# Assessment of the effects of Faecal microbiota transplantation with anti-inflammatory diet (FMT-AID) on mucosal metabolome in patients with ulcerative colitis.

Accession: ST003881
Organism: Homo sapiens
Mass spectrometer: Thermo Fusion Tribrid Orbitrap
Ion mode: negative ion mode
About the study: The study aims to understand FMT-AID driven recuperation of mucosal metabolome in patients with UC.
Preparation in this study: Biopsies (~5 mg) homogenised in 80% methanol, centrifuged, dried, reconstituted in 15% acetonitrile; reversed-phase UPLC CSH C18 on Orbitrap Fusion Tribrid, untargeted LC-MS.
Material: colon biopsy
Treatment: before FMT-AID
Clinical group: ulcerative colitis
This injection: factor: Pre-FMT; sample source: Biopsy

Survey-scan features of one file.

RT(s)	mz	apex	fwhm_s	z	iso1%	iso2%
672	487.3431	7.2e3	11	-	-	-
674	526.3175	6.2e4	20	1	31	-
674	550.3517	2.9e4	7	-	-	-
674	424.2839	2.8e4	7	-	-	-
674	468.1826	2.7e4	12	-	-	-
674	518.3612	1.5e4	18	-	-	-
674	483.3696	9.0e3	16	-	-	-
676	566.3731	7.2e4	9	1	38	-
676	566.3802	3.0e4	9	-	-	-
676	91.0128	2.9e4	14	-	-	-
676	741.4334	2.2e4	7	-	-	-
676	702.3214	9.3e3	9	-	-	-
676	412.9668	9.1e3	57	-	-	-
678	556.3179	1.2e5	11	1	32	28
678	506.3252	8.1e4	11	1	21	-
678	448.2836	5.4e4	12	1	29	-
678	652.2928	5.0e4	9	1	41	-
678	731.4051	3.9e4	9	1	39	35
678	77.2697	3.1e4	7	-	-	-
678	638.2770	2.4e4	9	1	43	-
678	141.5861	2.1e4	9	-	-	-
678	696.3049	2.0e4	9	-	-	-
678	583.3361	2.0e4	9	-	-	-
678	610.3734	1.6e4	7	-	-	-
678	141.5880	1.1e4	7	-	-	-
679	999.6434	7.0e4	9	-	-	-
679	478.3141	6.0e4	11	1	32	-
679	90.9942	3.1e4	39	-	-	-
679	478.4030	2.2e4	7	-	-	-
681	957.5970	3.3e4	7	-	-	-
681	119.5731	1.9e4	7	-	-	-
681	437.3270	1.8e4	12	-	-	-
681	239.0598	1.1e4	7	-	-	-
683	297.2437	1.0e5	11	1	20	-
683	578.2193	5.1e4	9	1	33	-
683	361.2154	4.0e4	11	-	-	-
683	451.2832	3.9e4	110	-	-	-
683	751.5500	2.4e4	57	-	-	-
683	608.2522	2.3e4	9	-	-	-
683	538.3519	1.7e4	7	-	-	-
683	165.0192	1.6e4	121	-	-	-
683	492.3102	1.2e4	9	-	-	-
683	311.1792	1.2e4	16	-	-	-
683	771.5191	1.2e4	60	-	-	-
683	885.5505	8.0e3	16	-	-	-
685	450.2712	1.5e4	62	-	-	-
685	450.2986	1.1e4	11	-	-	-
685	824.5458	9.2e3	16	-	-	-
685	509.3851	9.2e3	28	-	-	-
685	123.0086	8.6e3	37	-	-	-
685	405.2412	7.9e3	12	-	-	-
685	242.1763	7.1e3	23	-	-	-
686	344.2808	2.2e4	7	-	-	-
686	622.3343	2.2e4	11	-	-	-
686	436.2548	1.6e4	46	-	-	-
686	431.1900	1.1e4	11	-	-	-
688	436.3006	1.2e5	9	1	24	-
688	436.2650	9.6e4	7	-	-	-
688	436.1871	6.9e4	7	-	-	-
688	436.2601	4.3e4	11	-	-	-
688	109.0717	1.4e4	7	-	-	-
688	327.2907	1.4e4	9	-	-	-
688	544.3176	1.2e4	7	-	-	-
690	486.2991	1.1e5	14	1	25	-
690	873.5749	1.1e5	7	1	45	-
690	536.2088	9.7e4	11	1	28	-
690	419.3015	6.0e4	9	-	-	-
690	325.2173	4.4e4	9	-	-	-
690	566.2415	3.7e4	18	1	24	-
690	973.7969	3.6e4	12	1	65	27
690	401.1427	3.4e4	9	-	-	-
690	109.0705	2.7e4	11	-	-	-
690	431.1757	2.2e4	9	-	-	-
690	488.1513	2.1e4	7	-	-	-
690	369.2050	1.8e4	9	-	-	-
690	257.2276	1.7e4	7	-	-	-
690	572.2584	1.7e4	12	-	-	-
690	321.2436	1.6e4	11	-	-	-
690	309.1016	9.4e3	41	-	-	-
690	100.9446	7.7e3	20	-	-	-
692	468.3097	9.3e4	11	1	25	-
692	285.2436	1.9e4	14	-	-	-
692	400.3433	1.7e4	9	-	-	-
692	169.0869	1.0e4	30	-	-	-
692	227.2017	7.9e3	7	-	-	-
694	277.2174	9.6e4	11	1	18	-
694	65.8179	2.0e4	7	-	-	-
694	660.3496	1.7e4	11	-	-	-
694	376.2341	1.4e4	110	-	-	-
694	534.2814	1.3e4	7	-	-	-
694	409.2722	1.1e4	21	-	-	-
694	395.2626	1.0e4	16	-	-	-
694	533.2888	8.1e3	7	-	-	-
695	375.2754	7.0e4	9	-	-	-
695	594.3393	3.2e4	9	-	-	-
695	377.1428	1.4e4	7	-	-	-
695	425.1485	1.3e4	7	-	-	-
695	379.2688	1.2e4	91	-	-	-
695	546.3932	9.9e3	12	-	-	-
695	199.0976	8.2e3	28	-	-	-
697	766.5398	7.6e4	28	1	48	-
697	750.5460	4.7e4	59	-	-	-
697	788.5457	3.4e4	57	1	55	-
697	774.5460	2.3e4	73	-	-	-
697	510.2923	2.0e4	25	-	-	-
697	516.3230	1.8e4	7	-	-	-
697	392.2082	1.5e4	44	-	-	-
697	610.5422	1.4e4	25	-	-	-
697	800.5455	1.4e4	43	-	-	-
697	478.3304	1.3e4	28	-	-	-
697	838.5975	1.2e4	28	-	-	-
697	670.4735	1.2e4	18	-	-	-
697	596.3571	1.1e4	7	-	-	-
697	325.1954	1.1e4	20	-	-	-
697	724.5294	9.8e3	14	-	-	-
697	699.5166	9.3e3	14	-	-	-
697	812.5457	8.9e3	14	-	-	-
699	802.5611	1.1e5	30	1	45	-
699	584.5275	9.1e4	28	1	50	-
699	830.5927	8.5e4	37	1	52	13
699	550.3516	8.2e4	11	1	28	-
699	668.4566	7.9e4	30	1	48	-
699	722.5136	7.0e4	105	1	45	-
699	483.2730	6.3e4	116	-	-	-
699	854.5926	6.1e4	37	1	46	15
699	750.5294	5.3e4	21	1	35	-
699	506.2867	4.2e4	9	-	-	-
699	742.5399	3.3e4	39	1	51	-
699	626.5369	1.7e4	14	-	-	-
699	516.3461	1.7e4	11	-	-	-
699	187.9418	1.6e4	21	-	-	-
699	601.5177	9.6e3	11	-	-	-
699	240.0807	9.0e3	53	-	-	-
699	138.0195	8.4e3	18	-	-	-
701	580.3622	1.2e5	12	1	29	-
701	419.2570	9.9e4	117	1	24	-
701	599.5006	5.0e4	36	1	35	-
701	370.2965	4.6e4	9	-	-	-
701	508.3411	3.5e4	20	-	-	-
701	443.2478	3.4e4	12	-	-	-
701	429.2861	3.2e4	9	-	-	-
701	408.2159	2.0e4	57	-	-	-
701	737.3944	1.4e4	23	-	-	-
701	353.1794	1.4e4	39	-	-	-
701	489.2533	1.3e4	9	-	-	-
701	168.0302	1.0e4	16	-	-	-
701	193.0870	9.5e3	14	-	-	-
701	232.9319	9.2e3	25	-	-	-
701	453.2623	7.6e3	11	-	-	-
702	297.2437	8.0e4	14	1	23	-
702	605.4427	6.5e4	23	1	39	-
702	562.2245	5.1e4	14	1	31	-
702	564.3309	2.5e4	30	-	-	-
702	440.1508	2.4e4	9	-	-	-
702	265.1569	2.2e4	34	-	-	-
702	636.3499	1.9e4	9	-	-	-
702	382.1453	1.8e4	11	-	-	-
702	294.1832	1.5e4	37	-	-	-
702	115.5744	1.4e4	9	-	-	-
702	328.6639	1.2e4	34	-	-	-
702	297.1628	1.1e4	14	-	-	-
702	138.0559	8.7e3	66	-	-	-
704	592.2573	5.9e4	12	1	30	-
704	341.1793	5.5e4	44	-	-	-
704	237.1262	4.7e4	37	-	-	-
704	173.5380	4.1e4	20	-	-	-
704	91.0129	3.2e4	34	-	-	-
704	462.4064	2.5e4	11	-	-	-
704	421.2270	2.4e4	46	-	-	-
704	339.1638	2.3e4	44	-	-	-
704	249.1532	1.8e4	52	-	-	-
704	598.3084	1.8e4	30	-	-	-
704	462.3248	1.7e4	9	-	-	-
704	397.2266	1.5e4	37	-	-	-
704	311.1795	1.3e4	28	-	-	-
704	182.0458	1.2e4	75	-	-	-
704	289.1482	9.7e3	18	-	-	-
704	311.2287	8.4e3	9	-	-	-
706	572.4817	1.1e5	25	1	34	31
706	492.3097	7.0e4	12	1	29	-
706	209.0948	6.5e4	50	-	-	-
706	309.1746	5.7e4	43	-	-	-
706	253.2174	4.2e4	12	-	-	-
706	173.5395	3.9e4	12	-	-	-
706	494.3253	3.5e4	14	-	-	-
706	410.2701	3.3e4	27	-	-	-
706	548.2974	2.7e4	16	-	-	-
706	538.3516	2.0e4	11	-	-	-
706	598.2742	1.9e4	16	-	-	-
706	337.2059	1.7e4	137	-	-	-
706	130.9282	1.6e4	44	-	-	-
706	403.1436	1.6e4	11	-	-	-
706	283.1375	1.2e4	48	-	-	-
706	353.3062	1.1e4	11	-	-	-
706	103.0035	9.7e3	57	-	-	-
706	610.2680	8.8e3	7	-	-	-
706	786.5301	8.7e3	32	-	-	-
708	293.1795	9.1e4	53	-	-	-
708	353.1427	6.3e4	11	-	-	-
708	571.2891	5.1e4	32	1	26	-
708	267.1439	4.0e4	43	-	-	-
708	401.1481	3.9e4	14	-	-	-
708	353.2006	3.1e4	41	-	-	-
708	207.0122	2.4e4	32	-	-	-
708	355.1951	2.3e4	41	-	-	-
708	412.1925	2.3e4	11	-	-	-
708	595.2893	2.1e4	34	-	-	-
708	323.1688	1.8e4	55	-	-	-
708	621.3060	1.8e4	27	-	-	-
708	574.4983	1.6e4	27	-	-	-
708	291.1641	1.5e4	44	-	-	-
708	641.4194	1.3e4	11	-	-	-
708	660.2448	1.3e4	14	-	-	-
708	297.1629	1.2e4	7	-	-	-
708	295.1375	1.1e4	28	-	-	-
708	544.2679	1.1e4	28	-	-	-
708	510.3228	1.1e4	20	-	-	-
708	526.3057	9.8e3	23	-	-	-
710	365.2465	1.1e5	14	1	19	29
710	597.3050	5.2e4	32	-	-	-
710	429.1952	3.7e4	14	-	-	-
710	393.2408	1.7e4	12	-	-	-
710	885.5507	1.4e4	21	-	-	-
710	383.1756	1.3e4	7	-	-	-
710	249.0323	1.2e4	27	-	-	-
710	441.1271	1.2e4	23	-	-	-
710	555.2733	1.1e4	41	-	-	-
710	380.1596	1.1e4	11	-	-	-
710	433.2366	9.1e3	41	-	-	-
711	437.2681	4.0e4	57	-	-	-
711	102.9333	3.6e4	39	-	-	-
711	620.3549	2.6e4	16	-	-	-
711	409.2363	2.0e4	46	-	-	-
711	542.3387	1.8e4	16	-	-	-
711	312.9729	1.7e4	43	-	-	-
711	104.9288	1.2e4	48	-	-	-
711	174.9814	1.1e4	34	-	-	-
713	146.9232	1.1e5	25	-	-	-
713	302.6337	3.2e4	23	2	49	-
713	328.1623	2.7e4	41	-	-	-
713	518.2867	2.1e4	18	-	-	-
713	148.9389	2.1e4	28	-	-	-
713	419.2400	1.9e4	14	-	-	-
713	574.4230	1.4e4	12	-	-	-
713	112.9987	1.3e4	25	-	-	-
713	369.1744	1.2e4	53	-	-	-
713	68.9955	1.1e4	108	-	-	-
713	453.2319	1.1e4	12	-	-	-
715	379.1562	5.0e4	23	-	-	-
715	322.8869	4.9e4	34	-	-	-
715	393.1719	4.0e4	27	-	-	-
715	203.0019	2.9e4	30	-	-	-
715	365.1406	2.4e4	32	-	-	-
715	407.1876	2.2e4	27	-	-	-
715	230.9970	2.0e4	37	-	-	-
715	324.8825	1.8e4	30	-	-	-
715	342.1828	1.3e4	32	-	-	-
715	455.1426	1.2e4	14	-	-	-
715	367.1586	1.1e4	25	-	-	-
717	372.9016	9.5e4	39	-	-	-
717	102.9318	7.3e4	43	-	-	-
717	194.9243	6.9e4	44	-	-	-
717	194.9059	4.3e4	9	-	-	-
717	148.9187	4.2e4	41	-	-	-
717	390.8744	3.1e4	28	-	-	-
717	172.9914	2.7e4	37	-	-	-
717	471.2424	2.5e4	46	-	-	-
717	160.9768	2.1e4	57	-	-	-
717	259.0283	2.0e4	39	-	-	-
717	333.1355	1.8e4	25	-	-	-
717	100.9257	1.6e4	27	-	-	-
717	197.0092	1.5e4	68	-	-	-
717	174.9605	1.5e4	52	-	-	-
717	434.8720	1.5e4	27	-	-	-
717	502.8595	1.4e4	30	-	-	-
717	288.9367	1.4e4	37	-	-	-
717	532.3023	1.3e4	11	-	-	-
717	208.9215	1.3e4	28	-	-	-
717	174.9525	1.3e4	25	-	-	-
717	325.1481	1.3e4	50	-	-	-
717	174.9307	1.1e4	39	-	-	-
718	198.9227	1.0e5	12	-	-	-
718	154.9327	8.5e4	12	-	-	-
718	136.8721	6.9e4	12	-	-	-
718	200.9196	5.7e4	14	-	-	-
718	188.8938	5.5e4	11	-	-	-
718	266.9102	5.5e4	12	-	-	-
718	156.9296	4.9e4	12	-	-	-
718	190.8908	4.3e4	12	-	-	-
718	202.9184	4.1e4	12	-	-	-
718	268.9071	3.8e4	12	-	-	-
718	110.9428	3.6e4	12	-	-	-
718	144.9039	3.5e4	12	-	-	-
718	158.9284	3.2e4	14	-	-	-
718	328.8808	3.2e4	12	-	-	-
718	146.9008	3.2e4	12	-	-	-
718	138.8690	2.8e4	12	-	-	-
718	334.8977	2.6e4	12	-	-	-
718	226.9660	2.3e4	43	-	-	-
718	258.8784	2.3e4	11	-	-	-
718	138.8708	2.1e4	12	-	-	-
718	402.8851	2.0e4	12	-	-	-
718	192.8898	2.0e4	11	-	-	-
718	100.9354	2.0e4	18	-	-	-
718	330.8777	1.6e4	9	-	-	-
718	159.9468	1.6e4	28	-	-	-
718	155.0016	1.6e4	36	-	-	-
718	218.9724	1.6e4	14	-	-	-
718	336.8946	1.4e4	7	-	-	-
718	196.9219	1.2e4	34	-	-	-
718	257.0491	1.1e4	37	-	-	-
718	243.0334	1.1e4	39	-	-	-
718	510.2535	1.0e4	39	-	-	-
718	213.9639	8.0e3	12	-	-	-
720	113.9261	1.2e5	44	-	-	-
720	98.9390	1.1e5	44	-	-	-
720	180.8620	9.7e4	12	-	-	-
720	178.8650	8.2e4	12	-	-	-
720	134.8751	6.1e4	12	-	-	-
720	182.8589	3.2e4	12	-	-	-
720	256.8814	2.2e4	11	-	-	-
720	182.8608	2.2e4	11	-	-	-
720	270.9059	2.1e4	11	-	-	-
720	184.8579	2.0e4	12	-	-	-
720	112.9398	1.8e4	14	-	-	-
720	140.8678	1.5e4	9	-	-	-
720	114.9385	1.3e4	9	-	-	-
720	112.9716	1.0e4	25	-	-	-
720	324.8691	8.5e3	9	-	-	-
722	168.8362	9.7e4	20	-	-	-
722	172.8302	7.1e4	20	-	-	-
722	117.9189	6.9e4	43	-	-	-
722	440.8891	6.7e4	41	-	-	-
722	133.9234	5.5e4	43	-	-	-
722	174.8290	3.4e4	18	-	-	-
722	130.9289	2.9e4	28	-	-	-
722	262.9119	2.3e4	39	-	-	-
722	259.9338	2.2e4	46	-	-	-
722	100.9224	1.8e4	39	-	-	-
722	115.9070	1.7e4	41	-	-	-
722	606.2749	1.4e4	25	-	-	-
722	156.9964	1.4e4	39	-	-	-
722	246.9366	1.1e4	68	-	-	-
722	117.9361	1.1e4	32	-	-	-
722	278.8750	1.0e4	12	-	-	-
722	181.9766	8.5e3	25	-	-	-
722	159.9792	8.0e3	11	-	-	-
722	271.0649	7.6e3	14	-	-	-
724	378.9185	1.3e5	41	1	9	-
724	154.9740	6.8e4	34	-	-	-
724	244.9716	5.8e4	21	-	-	-
724	260.9164	5.6e4	41	-	-	-
724	328.9039	4.2e4	28	-	-	-
724	260.9023	3.6e4	43	-	-	-
724	166.9941	3.0e4	28	-	-	-
724	172.8319	2.7e4	25	-	-	-
724	315.1274	2.5e4	20	-	-	-
724	396.8912	2.2e4	32	-	-	-
724	174.8273	1.6e4	20	-	-	-
724	176.8260	1.4e4	14	-	-	-
724	240.0750	1.4e4	18	-	-	-
724	83.9307	1.1e4	32	-	-	-
724	526.8489	1.1e4	21	-	-	-
724	212.0023	9.7e3	27	-	-	-
724	460.8573	9.6e3	11	-	-	-
724	464.8786	9.5e3	18	-	-	-
724	256.9917	8.7e3	12	-	-	-
724	249.9640	7.6e3	20	-	-	-
726	192.9934	5.3e4	27	-	-	-
726	198.9316	5.0e4	43	-	-	-
726	508.8765	4.0e4	41	-	-	-
726	270.9709	3.4e4	23	-	-	-
726	576.8641	2.4e4	37	-	-	-
726	328.8896	2.2e4	32	-	-	-
726	115.9230	1.9e4	21	-	-	-
726	216.9767	1.5e4	23	-	-	-
726	570.8471	1.5e4	28	-	-	-
726	102.9377	1.4e4	41	-	-	-
726	330.8993	1.4e4	34	-	-	-
726	414.8899	1.4e4	25	-	-	-
726	236.0256	1.3e4	25	-	-	-
726	311.9346	1.2e4	43	-	-	-
726	246.0625	1.2e4	18	-	-	-
726	245.5649	1.1e4	16	-	-	-
726	644.8516	1.1e4	28	-	-	-
726	257.9191	1.1e4	52	-	-	-
726	126.9791	1.0e4	32	-	-	-
726	420.9067	9.0e3	9	-	-	-
726	182.0458	8.5e3	25	-	-	-
726	124.8944	7.7e3	16	-	-	-
726	168.0302	7.3e3	36	-	-	-
727	267.0440	6.1e4	27	2	33	-
727	246.0750	6.0e4	21	2	22	-
727	231.0516	5.3e4	25	2	20	-
727	287.6119	2.3e4	28	-	-	-
727	294.9538	2.2e4	23	-	-	-
727	258.0205	1.7e4	32	-	-	-
727	136.8944	1.7e4	36	-	-	-
727	452.9230	1.6e4	36	-	-	-
727	202.9610	1.5e4	43	-	-	-
